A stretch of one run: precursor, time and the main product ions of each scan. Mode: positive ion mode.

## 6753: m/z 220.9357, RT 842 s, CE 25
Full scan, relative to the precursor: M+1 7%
m/e:
90.9776
norm. int.:
100

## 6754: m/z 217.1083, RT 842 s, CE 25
m/e:
80.9488, 89.0604, 90.9776, 111.0449, 125.0598, 129.0551, 143.0710, 155.0710, 173.0816, 199.0964, 217.1067
norm. int.:
100, 4, 34, 23, 4, 11, 17, 38, 43, 6, 70

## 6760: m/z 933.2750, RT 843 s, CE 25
m/e:
159.0497, 168.0442, 413.9836, 425.4266, 579.2937
norm. int.:
67, 100, 78, 79, 88

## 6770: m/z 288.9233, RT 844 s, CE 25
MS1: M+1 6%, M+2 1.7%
m/e:
90.9776, 220.9355
norm. int.:
100, 58

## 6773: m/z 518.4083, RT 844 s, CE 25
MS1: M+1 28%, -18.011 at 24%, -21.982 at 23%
m/e:
75.0857, 110.9409, 189.1126, 227.1283, 245.1398, 313.2741, 341.2687, 483.3702
norm. int.:
6, 7, 23, 64, 43, 73, 12, 100

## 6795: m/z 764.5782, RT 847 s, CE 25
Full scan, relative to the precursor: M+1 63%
m/e:
102.1286
norm. int.:
100

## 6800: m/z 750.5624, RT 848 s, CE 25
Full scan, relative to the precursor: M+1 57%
m/e:
88.1130, 575.5043
norm. int.:
100, 6

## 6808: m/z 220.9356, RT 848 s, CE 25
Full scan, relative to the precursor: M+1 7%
m/e:
90.9776
norm. int.:
100

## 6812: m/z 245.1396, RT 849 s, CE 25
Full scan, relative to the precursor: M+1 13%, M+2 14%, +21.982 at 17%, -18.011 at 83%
m/e:
79.0555, 81.0709, 83.0867, 97.1022, 107.0865, 111.0816, 125.0968, 133.1019, 135.1188, 143.0714, 161.1349, 175.0974, 185.0814, 189.1131, 197.2144, 203.1291, 227.1290, 245.1383
norm. int.:
14, 11, 18, 52, 18, 11, 87, 11, 9, 14, 12, 9, 9, 90, 10, 21, 22, 100

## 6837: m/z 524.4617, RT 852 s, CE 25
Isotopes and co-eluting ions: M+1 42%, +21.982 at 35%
m/e:
105.0708, 132.0943, 144.0942, 145.1021, 154.0721, 157.1017, 175.1489, 197.1336, 211.1496, 253.1963, 268.2198, 333.3952, 484.3494
norm. int.:
62, 47, 50, 41, 27, 49, 43, 76, 40, 100, 87, 27, 28

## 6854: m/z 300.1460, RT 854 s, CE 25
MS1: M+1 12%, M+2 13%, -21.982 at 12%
m/e:
75.0341, 89.0606, 106.0667, 133.0864, 209.8900, 265.1466, 265.1806, 265.2178, 300.1455
norm. int.:
1, 1, 1, 3, 1, 1, 2, 2, 100

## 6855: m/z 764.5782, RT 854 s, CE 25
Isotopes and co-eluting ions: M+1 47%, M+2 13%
m/e:
102.1287, 102.9607, 154.0026, 258.2671, 496.2034, 764.5832
norm. int.:
100, 4, 4, 5, 5, 8

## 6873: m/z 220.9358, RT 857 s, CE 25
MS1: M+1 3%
m/e:
90.9776
norm. int.:
100

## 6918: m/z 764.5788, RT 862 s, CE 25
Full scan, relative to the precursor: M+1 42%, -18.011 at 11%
m/e:
102.1286
norm. int.:
100

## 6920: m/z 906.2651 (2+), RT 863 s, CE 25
m/e:
91.0582, 167.0554, 225.0445, 230.4931, 239.0966, 293.2121, 294.2164, 299.0635, 355.0712, 359.0296, 415.0406, 429.0909, 577.5203, 578.5205, 605.4768, 606.4821, 631.4962, 632.4993
norm. int.:
14, 16, 23, 14, 43, 48, 22, 47, 100, 63, 12, 91, 15, 30, 13, 18, 17, 23

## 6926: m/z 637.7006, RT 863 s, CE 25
m/e:
102.1287, 250.2543, 251.2576, 252.2705, 253.2749, 264.2698, 265.2732, 282.2817, 283.2845, 536.5773, 589.6130, 601.6143, 619.6249
norm. int.:
77, 6, 8, 6, 4, 100, 77, 12, 11, 6, 5, 7, 26

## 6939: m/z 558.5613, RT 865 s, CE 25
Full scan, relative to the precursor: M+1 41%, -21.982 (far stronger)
m/e:
110.9288, 227.1121, 227.1361, 262.9207, 558.5609
norm. int.:
1, 2, 2, 1, 100

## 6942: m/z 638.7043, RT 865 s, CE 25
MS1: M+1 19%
m/e:
102.1287, 103.1320, 146.8133, 264.2704, 265.2742, 266.2772, 339.2912, 537.5821, 603.5352, 620.6238
norm. int.:
100, 19, 7, 34, 41, 17, 20, 8, 18, 18

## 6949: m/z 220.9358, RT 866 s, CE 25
m/e:
90.9775
norm. int.:
100

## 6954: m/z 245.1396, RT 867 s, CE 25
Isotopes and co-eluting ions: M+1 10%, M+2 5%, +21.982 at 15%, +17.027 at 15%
m/e:
81.0710, 83.0866, 93.0709, 97.1022, 111.0446, 119.0866, 125.0969, 133.1018, 139.0759, 144.9027, 147.1179, 161.1338, 171.1017, 175.0963, 189.1133, 203.1286, 227.1300, 245.1385
norm. int.:
11, 20, 11, 44, 10, 11, 79, 13, 11, 10, 11, 10, 11, 11, 100, 17, 22, 84

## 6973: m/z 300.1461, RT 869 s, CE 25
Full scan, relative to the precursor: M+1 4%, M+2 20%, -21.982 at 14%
m/e:
89.0605, 93.0708, 106.0661, 110.9385, 123.1176, 133.0869, 234.9619, 265.1796, 283.1800, 300.1457
norm. int.:
2, 1, 2, 1, 1, 2, 1, 2, 2, 100

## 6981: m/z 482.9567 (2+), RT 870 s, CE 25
m/e:
89.0606, 133.0871, 140.1440, 283.1769, 288.9232, 426.3963, 482.9561, 825.7673
norm. int.:
7, 7, 37, 14, 5, 5, 42, 100

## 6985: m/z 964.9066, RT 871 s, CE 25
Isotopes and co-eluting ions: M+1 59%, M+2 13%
m/e:
110.9291, 140.1441, 747.0823, 825.7663, 851.7936, 964.9154
norm. int.:
4, 37, 4, 47, 6, 100

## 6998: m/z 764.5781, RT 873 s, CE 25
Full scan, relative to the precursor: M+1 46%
m/e:
102.1285
norm. int.:
100

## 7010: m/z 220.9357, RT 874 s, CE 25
m/e:
90.9776, 161.0971
norm. int.:
100, 4

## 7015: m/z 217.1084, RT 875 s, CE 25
m/e:
80.9488, 83.0498, 89.0605, 90.9775, 111.0449, 129.0550, 133.1013, 143.0709, 155.0710, 161.0812, 161.1330, 173.0817, 199.0964, 217.1066
norm. int.:
100, 5, 4, 32, 17, 8, 6, 17, 38, 5, 5, 43, 5, 77

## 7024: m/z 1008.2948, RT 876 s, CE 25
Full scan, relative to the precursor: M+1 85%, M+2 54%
m/e:
110.9252, 129.9273, 151.8513, 823.9557
norm. int.:
91, 78, 95, 100

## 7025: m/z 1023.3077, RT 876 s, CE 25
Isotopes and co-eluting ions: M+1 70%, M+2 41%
m/e:
249.9842, 255.0314, 346.7198, 369.0974, 459.2124
norm. int.:
78, 73, 82, 93, 100

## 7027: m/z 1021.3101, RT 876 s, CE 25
m/e:
133.8692, 144.8787, 241.2084, 571.2697, 572.3256, 624.6890
norm. int.:
78, 90, 86, 85, 100, 83

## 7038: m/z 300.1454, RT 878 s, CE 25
m/e:
81.0705, 89.0606, 133.0866, 182.8599, 230.0721, 265.1811, 265.2162, 300.1457
norm. int.:
2, 2, 2, 1, 2, 2, 2, 100

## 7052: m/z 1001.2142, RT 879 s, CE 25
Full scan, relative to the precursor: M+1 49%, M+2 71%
m/e:
88.1130, 144.8866, 154.9335, 227.8696, 338.1903, 380.0132, 468.5342, 527.0081, 1001.2228
norm. int.:
15, 18, 17, 35, 16, 16, 18, 17, 100

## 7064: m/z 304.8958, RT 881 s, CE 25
m/e:
90.9776, 236.9089
norm. int.:
100, 10

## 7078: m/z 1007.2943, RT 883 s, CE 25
m/e:
87.6501, 110.9285, 134.2647, 279.4547, 301.5381, 372.2386, 623.6141
norm. int.:
33, 24, 23, 25, 100, 23, 28

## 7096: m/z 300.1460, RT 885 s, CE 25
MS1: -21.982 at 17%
m/e:
75.0341, 95.0861, 133.0872, 134.9983, 135.1166, 139.1038, 249.0493, 265.1809, 265.2154, 283.1807, 300.1456
norm. int.:
1, 1, 2, 1, 1, 1, 1, 2, 1, 1, 100

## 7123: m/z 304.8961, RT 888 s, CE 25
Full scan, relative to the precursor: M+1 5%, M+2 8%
m/e:
90.9777, 236.9079
norm. int.:
100, 7

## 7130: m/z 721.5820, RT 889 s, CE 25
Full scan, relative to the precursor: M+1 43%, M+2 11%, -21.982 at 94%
m/e:
347.2930, 397.2768, 721.5814
norm. int.:
6, 92, 100

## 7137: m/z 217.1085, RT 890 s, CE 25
m/e:
80.9488, 90.9776, 101.0604, 111.0449, 129.0550, 133.1021, 143.0711, 155.0710, 161.0811, 173.0817, 199.0967, 217.1066
norm. int.:
100, 31, 5, 21, 7, 5, 15, 41, 5, 43, 7, 84

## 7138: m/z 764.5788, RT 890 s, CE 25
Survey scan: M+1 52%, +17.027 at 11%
m/e:
102.1286
norm. int.:
100

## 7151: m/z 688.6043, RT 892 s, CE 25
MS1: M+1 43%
m/e:
89.0606, 102.1287, 119.8343, 133.0860, 361.0255, 688.5986
norm. int.:
24, 27, 12, 13, 16, 100

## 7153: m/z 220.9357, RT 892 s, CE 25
m/e:
90.9776, 203.1074
norm. int.:
100, 4

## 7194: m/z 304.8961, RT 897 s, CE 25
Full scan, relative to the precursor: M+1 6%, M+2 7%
m/e:
90.9775, 236.9072
norm. int.:
100, 10

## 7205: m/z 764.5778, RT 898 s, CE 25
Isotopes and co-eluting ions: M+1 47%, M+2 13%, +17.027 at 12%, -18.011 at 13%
m/e:
102.1286
norm. int.:
100

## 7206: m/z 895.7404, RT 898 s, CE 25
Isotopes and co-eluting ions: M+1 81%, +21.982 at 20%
m/e:
155.0018, 223.9261, 224.2809, 319.2279, 321.2437, 599.5063, 613.4816, 615.4980, 639.4975, 895.7377
norm. int.:
1, 1, 1, 4, 2, 2, 5, 1, 6, 100

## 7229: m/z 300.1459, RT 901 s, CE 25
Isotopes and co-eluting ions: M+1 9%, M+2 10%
m/e:
75.0345, 75.0385, 89.0607, 90.0212, 97.0661, 133.0869, 234.9621, 246.2261, 265.1813, 265.2151, 300.1458
norm. int.:
1, 1, 2, 1, 1, 2, 1, 1, 1, 1, 100

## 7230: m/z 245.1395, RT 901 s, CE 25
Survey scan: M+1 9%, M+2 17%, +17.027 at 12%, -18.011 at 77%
m/e:
81.0708, 83.0863, 93.0707, 95.0862, 97.1021, 107.0861, 111.0449, 121.1015, 125.0968, 139.0763, 143.0707, 161.1335, 171.1025, 175.0964, 189.1130, 203.1281, 227.1277, 245.1388
norm. int.:
11, 19, 10, 10, 46, 15, 11, 16, 89, 10, 12, 10, 17, 13, 98, 13, 13, 100

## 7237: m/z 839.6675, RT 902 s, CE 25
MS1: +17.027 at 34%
m/e:
202.0089, 311.2584, 466.8976, 839.6571
norm. int.:
31, 38, 35, 100

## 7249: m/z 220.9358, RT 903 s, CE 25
m/e:
90.9776, 175.1126, 203.1432
norm. int.:
100, 4, 4

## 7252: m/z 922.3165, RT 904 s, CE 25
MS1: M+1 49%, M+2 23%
m/e:
147.0882, 167.0566, 225.0444, 239.0959, 240.0967, 252.7190, 295.1030, 299.0634, 371.1223, 616.7120, 639.4969
norm. int.:
14, 45, 53, 100, 27, 16, 23, 41, 16, 17, 59

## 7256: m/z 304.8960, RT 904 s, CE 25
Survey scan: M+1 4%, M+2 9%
m/e:
80.9488, 90.9776, 236.9082
norm. int.:
5, 100, 10

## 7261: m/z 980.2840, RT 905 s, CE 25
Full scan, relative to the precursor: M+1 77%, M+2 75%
m/e:
91.0583, 167.0566, 221.0860, 221.8001, 225.0439, 239.0960, 281.0509, 285.0116, 296.0454, 299.0627, 355.0718, 359.0303, 415.0371, 429.0888, 462.3755, 503.1076
norm. int.:
15, 34, 15, 9, 29, 58, 11, 16, 11, 100, 54, 79, 28, 31, 10, 17

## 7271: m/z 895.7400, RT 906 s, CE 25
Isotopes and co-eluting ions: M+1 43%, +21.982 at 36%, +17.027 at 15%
m/e:
92.8684, 196.2244, 319.2271, 321.2430, 434.0903, 611.4801, 613.4821, 615.4987, 639.5045, 895.7362
norm. int.:
1, 1, 2, 1, 1, 1, 7, 2, 4, 100

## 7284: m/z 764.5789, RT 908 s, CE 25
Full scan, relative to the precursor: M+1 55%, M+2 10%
m/e:
102.1286, 226.9258
norm. int.:
100, 7

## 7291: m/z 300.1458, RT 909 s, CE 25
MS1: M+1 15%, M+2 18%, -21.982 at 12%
m/e:
75.0341, 83.0863, 88.9599, 89.0605, 110.1070, 133.0870, 258.9455, 265.1814, 265.2166, 283.1848, 300.1455
norm. int.:
1, 1, 1, 3, 1, 1, 1, 2, 2, 1, 100

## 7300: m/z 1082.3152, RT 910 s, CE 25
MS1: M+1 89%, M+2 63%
m/e:
102.7077, 111.4056, 119.3247, 129.3633, 266.9857, 293.9164, 301.5288, 409.4742
norm. int.:
28, 32, 31, 33, 36, 26, 100, 30

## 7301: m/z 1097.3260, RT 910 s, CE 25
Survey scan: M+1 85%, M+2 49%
m/e:
84.4722, 87.6452, 92.8491, 98.2595, 106.0693, 132.1817, 269.2039, 301.5386
norm. int.:
25, 24, 22, 23, 26, 21, 23, 100

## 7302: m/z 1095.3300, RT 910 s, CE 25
m/e:
186.9317, 229.0706, 233.2547, 535.5056, 549.8344, 579.5192, 654.9395, 1007.4482
norm. int.:
78, 100, 78, 74, 72, 74, 72, 97

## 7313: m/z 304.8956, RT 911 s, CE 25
m/e:
90.9776, 236.9085
norm. int.:
100, 9

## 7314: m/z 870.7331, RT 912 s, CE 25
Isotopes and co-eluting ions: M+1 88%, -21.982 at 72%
m/e:
230.1914, 542.4932, 870.7352
norm. int.:
1, 22, 100

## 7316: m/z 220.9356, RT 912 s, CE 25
m/e:
90.9776, 175.1131
norm. int.:
100, 4

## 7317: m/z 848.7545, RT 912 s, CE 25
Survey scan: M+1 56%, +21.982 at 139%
m/e:
264.2698, 280.2650, 502.5006, 575.5051, 830.7374
norm. int.:
100, 5, 24, 5, 8

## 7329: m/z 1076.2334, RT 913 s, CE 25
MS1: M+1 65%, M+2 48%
m/e:
168.0256, 246.0772, 526.4853, 953.8870, 1064.5208, 1076.2295
norm. int.:
39, 34, 38, 37, 41, 100

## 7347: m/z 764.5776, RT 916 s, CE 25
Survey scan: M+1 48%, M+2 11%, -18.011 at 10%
m/e:
102.1286
norm. int.:
100

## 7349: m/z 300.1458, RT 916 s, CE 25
m/e:
75.0344, 75.0386, 81.0706, 89.0599, 229.9058, 300.1456
norm. int.:
2, 2, 1, 1, 2, 100

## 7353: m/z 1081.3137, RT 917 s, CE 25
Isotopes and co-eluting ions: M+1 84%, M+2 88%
m/e:
117.7770, 158.4011, 166.4637, 198.0461, 199.4166, 301.5246, 301.5664, 403.6189, 718.0684
norm. int.:
38, 39, 41, 37, 36, 91, 100, 44, 40

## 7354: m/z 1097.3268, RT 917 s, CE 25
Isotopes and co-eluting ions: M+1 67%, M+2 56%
m/e:
96.1095, 110.9258, 529.1776, 572.2947
norm. int.:
96, 87, 100, 90

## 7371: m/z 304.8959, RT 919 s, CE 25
m/e:
90.9775, 236.9083
norm. int.:
100, 7

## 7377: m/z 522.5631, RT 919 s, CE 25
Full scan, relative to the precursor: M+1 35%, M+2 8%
m/e:
146.9971, 229.1003, 288.2139, 373.0114, 522.5623
norm. int.:
1, 1, 1, 1, 100

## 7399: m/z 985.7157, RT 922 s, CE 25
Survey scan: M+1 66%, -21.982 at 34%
m/e:
88.1130, 291.2332, 331.2247, 347.2575, 655.4966, 677.4785, 985.7141
norm. int.:
4, 7, 3, 3, 2, 25, 100

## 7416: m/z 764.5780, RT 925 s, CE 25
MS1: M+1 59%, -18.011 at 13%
m/e:
102.1286
norm. int.:
100

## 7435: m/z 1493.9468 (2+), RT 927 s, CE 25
m/e:
81.0708, 198.9757, 278.9417, 296.9525, 599.5063, 600.5063, 625.5215, 741.4473, 877.4380, 895.4506, 1213.7123, 1493.9473
norm. int.:
4, 5, 34, 24, 65, 6, 11, 11, 54, 100, 5, 68

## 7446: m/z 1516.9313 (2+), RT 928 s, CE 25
m/e:
301.5416, 597.1982, 599.5037, 619.1840, 797.4685, 877.4363, 899.4218, 900.4251, 917.4399, 1213.7192, 1235.6907, 1236.6881, 1516.9277
norm. int.:
4, 11, 6, 12, 5, 5, 100, 28, 4, 8, 14, 7, 53

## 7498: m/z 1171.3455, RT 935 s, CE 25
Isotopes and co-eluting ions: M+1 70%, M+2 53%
m/e:
77.9125, 103.0271, 112.8610, 675.6022, 717.0776, 1109.1396
norm. int.:
93, 92, 80, 91, 90, 100

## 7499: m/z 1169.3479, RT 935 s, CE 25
m/e:
110.9268, 197.2038, 218.1513, 228.8784, 267.1967, 687.4025
norm. int.:
79, 75, 79, 100, 67, 69

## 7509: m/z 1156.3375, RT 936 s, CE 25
m/e:
102.0379, 144.8849, 227.0241, 355.0657, 499.2985, 513.3546, 589.9264, 626.1331
norm. int.:
31, 31, 100, 31, 32, 31, 34, 32

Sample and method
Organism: Mus musculus
Acquired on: Thermo Q Exactive Plus Orbitrap
Sample: genotype: LBP overexpression knock-in (LBP KI/KI); method: positive mode, reversed phase C18; time: 16 weeks; material: liver; treatment: high-fat diet
Study: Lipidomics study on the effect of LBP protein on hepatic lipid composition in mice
